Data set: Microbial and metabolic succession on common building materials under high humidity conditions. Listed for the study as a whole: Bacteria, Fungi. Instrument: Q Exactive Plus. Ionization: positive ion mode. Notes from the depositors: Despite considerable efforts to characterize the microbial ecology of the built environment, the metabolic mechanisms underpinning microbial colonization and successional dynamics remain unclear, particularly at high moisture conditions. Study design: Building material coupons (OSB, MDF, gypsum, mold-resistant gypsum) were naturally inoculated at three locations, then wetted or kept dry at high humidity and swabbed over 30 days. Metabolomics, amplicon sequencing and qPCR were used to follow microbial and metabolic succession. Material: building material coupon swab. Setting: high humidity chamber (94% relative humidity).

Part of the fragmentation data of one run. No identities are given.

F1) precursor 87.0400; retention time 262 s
56.9653 (26), 59.0498 (19), 70.0656 (100)

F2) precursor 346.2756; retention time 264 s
75.0265 (27), 93.0370 (8), 98.9844 (23), 120.0810 (4), 153.0544 (34), 163.0847 (4), 183.8857 (5), 185.0802 (100), 304.2303 (10)

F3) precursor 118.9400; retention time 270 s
56.9428 (4), 57.0706 (2), 72.9376 (15), 78.9974 (3), 90.9480 (13), 91.0545 (100), 100.1122 (4), 102.0131 (4), 118.9426 (3)

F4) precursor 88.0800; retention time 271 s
60.0814 (7), 61.0290 (100), 70.0656 (59), 72.0447 (41)

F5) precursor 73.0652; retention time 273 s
53.4188 (21), 54.0725 (15), 55.0550 (26), 60.2621 (21), 69.0699 (17), 73.0652 (100)

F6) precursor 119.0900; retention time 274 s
56.9429 (7), 72.9376 (18), 78.9977 (4), 90.9479 (16), 91.0546 (100), 92.0577 (2), 97.0082 (2), 101.0597 (2), 102.0131 (3)

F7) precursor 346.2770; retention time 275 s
75.0265 (30), 80.0784 (4), 80.0909 (5), 93.0369 (6), 98.9844 (7), 110.0899 (5), 113.9358 (7), 124.9198 (5), 148.8160 (5), 153.0543 (43), 185.0804 (100), 268.9210 (5), 303.2173 (6), 304.2293 (10)

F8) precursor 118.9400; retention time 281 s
50.9265 (3), 55.9431 (3), 56.9428 (9), 57.0706 (4), 59.9308 (4), 72.9189 (4), 72.9375 (27), 73.0841 (3), 78.9974 (3), 90.9482 (14), 91.0546 (100)

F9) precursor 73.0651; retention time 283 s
55.0548 (39), 56.0502 (9), 59.0315 (5), 60.2633 (5), 73.0654 (100)

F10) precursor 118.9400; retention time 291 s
56.9428 (3), 72.9376 (11), 78.9975 (2), 90.9481 (10), 91.0546 (100), 92.0579 (3), 102.0132 (4), 113.9353 (2), 118.9424 (3)

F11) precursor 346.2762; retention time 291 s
66.8854 (4), 66.9895 (3), 75.0266 (29), 93.0369 (6), 98.9841 (18), 153.0541 (42), 163.0943 (4), 170.0580 (5), 185.0804 (100), 236.9641 (4), 277.8310 (4), 286.2202 (16), 304.2290 (23)

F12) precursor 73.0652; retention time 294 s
50.7203 (7), 54.7882 (7), 55.0549 (18), 60.2630 (7), 60.2919 (7), 73.0652 (100)

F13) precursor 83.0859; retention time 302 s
55.0550 (100), 55.6877 (8)

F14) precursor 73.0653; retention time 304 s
51.4923 (6), 55.0549 (18), 56.0500 (13), 67.6726 (7), 73.0653 (100)

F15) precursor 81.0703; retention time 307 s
58.0444 (4), 69.8937 (4), 79.0547 (85), 81.0703 (100)

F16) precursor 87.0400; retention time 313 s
56.9653 (23), 59.0498 (24), 70.0656 (100), 80.0659 (12)

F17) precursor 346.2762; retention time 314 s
67.9896 (3), 75.0268 (28), 90.0194 (4), 93.0370 (6), 96.9137 (4), 98.9844 (7), 125.0594 (4), 153.0540 (46), 154.0616 (7), 170.0575 (4), 185.0804 (100), 219.1315 (4), 286.2201 (7), 304.2300 (16), 337.2539 (4)

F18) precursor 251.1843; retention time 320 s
59.0497 (39), 73.0649 (3), 95.1220 (3), 97.9076 (3), 98.9842 (6), 101.0601 (5), 109.1013 (4), 117.0644 (3), 120.0570 (17), 136.8403 (3), 137.0970 (3), 149.0229 (100), 150.0263 (5), 163.0745 (4), 177.0547 (4), 186.0002 (4), 194.9412 (7), 205.0724 (4)

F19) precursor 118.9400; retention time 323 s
56.9427 (3), 72.9376 (26), 78.9973 (3), 90.9480 (15), 91.0545 (100), 97.0078 (3), 102.0134 (3), 118.9428 (4)

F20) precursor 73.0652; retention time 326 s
55.0549 (17), 56.3002 (10), 59.6868 (9), 73.0652 (100)

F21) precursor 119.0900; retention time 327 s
56.9428 (7), 72.9376 (21), 78.9974 (6), 90.9479 (17), 91.0545 (100), 92.0578 (3), 97.0078 (6), 102.0132 (6)

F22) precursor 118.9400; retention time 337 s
56.9429 (10), 72.9377 (22), 78.9975 (5), 90.9481 (17), 91.0546 (100), 92.0579 (3), 97.0078 (5), 100.1121 (3), 102.0133 (3), 118.9427 (6)

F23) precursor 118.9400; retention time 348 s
56.9427 (6), 72.9375 (14), 78.9973 (6), 90.9479 (10), 91.0545 (100), 100.1122 (3), 102.0134 (3), 118.9430 (3)

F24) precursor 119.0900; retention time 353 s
56.9429 (7), 72.9376 (21), 78.9975 (10), 90.9480 (15), 91.0544 (100), 97.0079 (4), 102.0132 (8)

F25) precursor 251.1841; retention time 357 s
59.0498 (36), 63.8892 (2), 95.0861 (3), 98.9843 (12), 101.0596 (4), 120.0569 (24), 149.0229 (100), 150.0266 (5), 177.0538 (4), 233.1888 (4)

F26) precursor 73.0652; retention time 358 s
50.6388 (11), 55.0549 (16), 56.0501 (13), 73.0652 (100)

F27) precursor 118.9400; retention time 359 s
56.9429 (4), 72.9376 (19), 79.0546 (2), 90.9480 (11), 91.0544 (100), 118.9426 (2)

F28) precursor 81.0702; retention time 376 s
79.0547 (64), 81.0703 (100)

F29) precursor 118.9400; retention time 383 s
56.9428 (4), 72.9376 (17), 78.9975 (3), 90.9481 (10), 91.0545 (100), 92.0580 (2), 97.0079 (2), 100.1126 (3), 102.0132 (3), 118.9432 (3)

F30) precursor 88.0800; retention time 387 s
56.9654 (3), 61.0291 (37), 70.0658 (24), 72.0448 (13), 88.0760 (100)

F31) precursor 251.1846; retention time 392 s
59.0497 (35), 72.9189 (4), 79.9826 (3), 81.0702 (3), 96.0715 (3), 98.9845 (7), 101.0600 (4), 120.0569 (14), 149.0229 (100), 150.0267 (3), 163.0752 (5), 177.0549 (4), 194.9409 (5), 206.8979 (3), 228.7422 (4)

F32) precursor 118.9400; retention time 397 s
72.9376 (8), 78.9976 (2), 90.9481 (6), 91.0545 (100), 92.0579 (2), 100.1124 (3), 102.0135 (4), 118.9432 (3)

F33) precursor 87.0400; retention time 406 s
56.9654 (12), 59.0497 (22), 70.0655 (100)

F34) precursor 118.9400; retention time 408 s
56.9427 (2), 72.9376 (9), 78.9974 (4), 90.9480 (7), 91.0545 (100), 92.0581 (2), 97.0079 (2), 100.1121 (3), 102.0131 (3)

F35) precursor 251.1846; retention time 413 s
51.0762 (2), 52.0510 (2), 59.0497 (37), 73.0652 (3), 81.0705 (2), 98.9840 (6), 101.0597 (5), 113.9361 (4), 119.1577 (2), 120.0570 (11), 121.1010 (3), 144.1453 (3), 149.0229 (100), 150.0258 (4), 177.0540 (4), 194.9405 (6), 233.1894 (4)

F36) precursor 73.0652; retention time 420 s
50.6370 (10), 55.0547 (19), 60.4468 (8), 69.0370 (8), 70.3975 (8), 73.0653 (100)

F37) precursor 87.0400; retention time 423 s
54.9718 (7), 56.9653 (9), 59.0496 (41), 70.0655 (100)

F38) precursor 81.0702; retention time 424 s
68.0952 (6), 72.9154 (6), 79.0546 (66), 81.0701 (100)

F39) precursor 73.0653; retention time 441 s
55.0549 (22), 69.6631 (11), 73.0654 (100)

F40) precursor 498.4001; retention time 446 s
66.9047 (3), 111.1080 (4), 148.8126 (5), 176.1667 (4), 209.1641 (9), 213.9513 (4), 226.1911 (5), 291.6819 (5), 322.2459 (31), 340.2584 (8), 349.0359 (4), 353.7971 (4), 435.3320 (100), 436.3351 (21), 453.3433 (88), 454.3469 (17), 463.3607 (6)

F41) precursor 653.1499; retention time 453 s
167.0702 (9), 200.8578 (8), 223.8537 (9), 248.9962 (8), 249.1108 (100), 310.8239 (9), 316.2909 (9), 321.0423 (11), 358.0380 (8), 369.1340 (11), 425.0666 (10), 429.0628 (15), 445.0937 (33), 455.7483 (12), 461.0892 (47), 493.1182 (54), 531.2643 (10)

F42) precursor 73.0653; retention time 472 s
63.4915 (20), 73.0653 (100)

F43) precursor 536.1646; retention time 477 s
72.9183 (6), 73.0473 (14), 92.9235 (6), 98.0907 (8), 113.9335 (9), 149.0452 (47), 167.0559 (13), 197.0835 (6), 265.1306 (7), 281.0495 (55), 299.0604 (100), 300.0615 (11), 344.9754 (12), 408.0082 (8)

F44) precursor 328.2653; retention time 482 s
59.0497 (8), 75.0266 (22), 81.0700 (3), 93.0369 (9), 95.0858 (5), 98.9844 (100), 109.0654 (2), 114.0911 (2), 123.0807 (3), 168.9354 (2), 174.9914 (3), 211.0746 (11), 230.8078 (2), 237.0901 (14), 246.8632 (2), 264.8734 (3), 275.1052 (5), 304.3015 (2)

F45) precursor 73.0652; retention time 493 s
50.1486 (17), 50.6380 (19), 51.4898 (21), 51.9465 (18), 53.4166 (19), 55.5948 (18), 73.0652 (100)

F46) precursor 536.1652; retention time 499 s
73.0473 (14), 83.0499 (7), 91.0579 (8), 149.0449 (32), 162.9911 (8), 167.0552 (17), 198.9818 (8), 281.0508 (43), 299.0619 (100), 300.0626 (11), 344.9737 (16), 406.2408 (9), 455.7610 (10), 463.3790 (12)

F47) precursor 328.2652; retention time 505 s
75.0266 (100), 76.0261 (3), 81.0702 (2), 93.0370 (35), 98.9844 (79), 117.0731 (18), 286.2195 (9), 304.2295 (18)

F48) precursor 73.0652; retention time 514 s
71.8028 (27), 72.4501 (21), 72.9174 (21), 73.0654 (100)

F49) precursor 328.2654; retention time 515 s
75.0265 (100), 76.0259 (2), 93.0369 (33), 98.9843 (48), 109.1012 (2), 117.0729 (20), 211.0746 (19), 251.1070 (6), 286.2180 (10), 304.2296 (19), 305.2339 (2)

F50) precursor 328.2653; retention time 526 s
75.0266 (100), 76.0261 (2), 93.0369 (33), 98.9844 (33), 117.0730 (25), 286.2196 (11), 304.2295 (17)

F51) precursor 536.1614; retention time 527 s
73.0473 (11), 113.9350 (7), 117.0569 (5), 148.8117 (6), 149.0442 (46), 149.9181 (6), 167.0555 (13), 223.0638 (7), 281.0500 (39), 299.0609 (100), 320.0360 (7), 344.9761 (13), 474.9595 (8)

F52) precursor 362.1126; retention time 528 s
71.0859 (3), 90.0229 (3), 92.9972 (3), 97.0649 (2), 104.1231 (3), 113.9378 (2), 184.0627 (3), 302.0913 (100), 303.0961 (14), 330.0842 (31), 331.0892 (5), 340.8772 (3)

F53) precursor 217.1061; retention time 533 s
55.0548 (6), 69.0704 (73), 83.0495 (18), 89.0601 (13), 90.0197 (4), 97.1015 (4), 101.0600 (15), 111.0440 (39), 111.1168 (41), 127.0751 (4), 129.0545 (4), 155.0698 (100), 156.0730 (5), 157.9652 (4), 173.0804 (94), 175.9771 (4), 193.9520 (6), 217.1053 (78)

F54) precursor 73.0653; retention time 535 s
50.4398 (7), 55.0549 (9), 56.0502 (14), 60.2632 (8), 69.6670 (7), 73.0653 (100)

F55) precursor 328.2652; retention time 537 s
75.0265 (100), 76.0261 (3), 93.0369 (36), 93.0701 (3), 98.9843 (46), 117.0730 (21), 242.2305 (3), 286.2184 (11), 304.2292 (18), 305.2314 (3)

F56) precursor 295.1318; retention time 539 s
115.0387 (10), 129.0181 (8), 133.0496 (5), 149.0228 (5), 157.0490 (59), 158.0524 (7), 211.0746 (100), 212.0785 (12)

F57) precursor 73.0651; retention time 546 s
55.7742 (9), 56.0502 (11), 57.0704 (14), 57.6023 (10), 70.1592 (9), 73.0653 (100)

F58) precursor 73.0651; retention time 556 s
62.2562 (9), 63.0041 (8), 64.0265 (10), 64.0298 (10), 64.9391 (9), 66.1622 (9), 68.5006 (8), 73.0653 (100)

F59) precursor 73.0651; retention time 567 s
53.4198 (10), 56.5948 (8), 68.1070 (10), 73.0654 (100)

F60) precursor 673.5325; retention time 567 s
72.9191 (4), 75.0265 (100), 90.0230 (6), 93.0368 (24), 110.9414 (4), 117.0729 (45), 130.8244 (5), 231.8727 (6), 253.1673 (6), 280.8855 (6), 281.1724 (5), 286.2187 (8), 304.2288 (28), 328.2648 (10), 624.4294 (5)

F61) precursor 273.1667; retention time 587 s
77.0890 (4), 77.9780 (5), 79.9919 (5), 81.0703 (5), 95.0861 (8), 122.0673 (6), 191.0856 (8), 193.1393 (6), 194.9406 (13), 208.9390 (12), 231.2155 (10), 273.1653 (100)

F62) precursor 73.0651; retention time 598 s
50.6376 (17), 60.1822 (16), 73.0652 (100)

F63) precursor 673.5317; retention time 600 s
75.0266 (100), 93.0369 (32), 117.0729 (42), 148.8102 (2), 286.2189 (15), 304.2283 (22), 328.2646 (10), 360.2405 (2), 455.7183 (2), 643.8124 (2)

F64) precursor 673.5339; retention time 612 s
75.0266 (100), 90.0236 (3), 93.0369 (29), 117.0730 (44), 286.2197 (14), 304.2285 (21), 328.2652 (11), 495.0008 (2), 544.3675 (2)

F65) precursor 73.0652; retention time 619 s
73.0289 (12), 73.0654 (100)

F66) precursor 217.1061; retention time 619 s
55.0549 (5), 69.0704 (59), 80.0066 (4), 83.0494 (15), 89.0601 (8), 111.0441 (56), 111.1169 (25), 129.0544 (5), 142.8603 (4), 148.8171 (4), 155.0696 (100), 167.8888 (4), 173.0802 (87), 174.0837 (4), 195.1782 (5), 199.0965 (5), 200.9826 (4), 217.1049 (83)

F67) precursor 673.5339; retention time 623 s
75.0265 (100), 93.0368 (27), 117.0729 (38), 286.2184 (17), 304.2291 (22), 328.2654 (10)

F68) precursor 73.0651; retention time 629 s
50.6384 (13), 53.2009 (12), 56.0501 (17), 57.2215 (16), 67.3788 (15), 73.0652 (100)

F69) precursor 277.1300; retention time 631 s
105.0185 (3), 111.0081 (3), 114.0916 (2), 115.0387 (19), 129.0181 (17), 133.0497 (8), 139.0023 (2), 157.0491 (100), 158.0531 (3)

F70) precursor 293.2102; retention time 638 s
79.8893 (2), 90.0280 (2), 95.0496 (5), 115.0391 (16), 116.1147 (2), 129.0183 (14), 133.0492 (4), 139.0027 (3), 151.1114 (12), 157.0492 (100), 163.1127 (2)

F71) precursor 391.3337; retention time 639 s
57.0706 (5), 71.0861 (3), 75.0266 (47), 93.0370 (14), 113.9372 (3), 114.0916 (4), 117.0730 (17), 149.0230 (100), 150.0269 (4), 191.1184 (2), 246.8494 (2), 281.2713 (2), 286.2190 (18), 292.7025 (3), 304.2274 (19)

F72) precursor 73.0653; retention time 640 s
50.6384 (26), 73.0654 (100)

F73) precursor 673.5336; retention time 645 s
75.0265 (100), 93.0370 (29), 117.0730 (44), 286.2179 (12), 304.2296 (22), 328.2652 (8)

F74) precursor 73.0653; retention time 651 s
55.7922 (18), 57.7748 (21), 73.0653 (100)
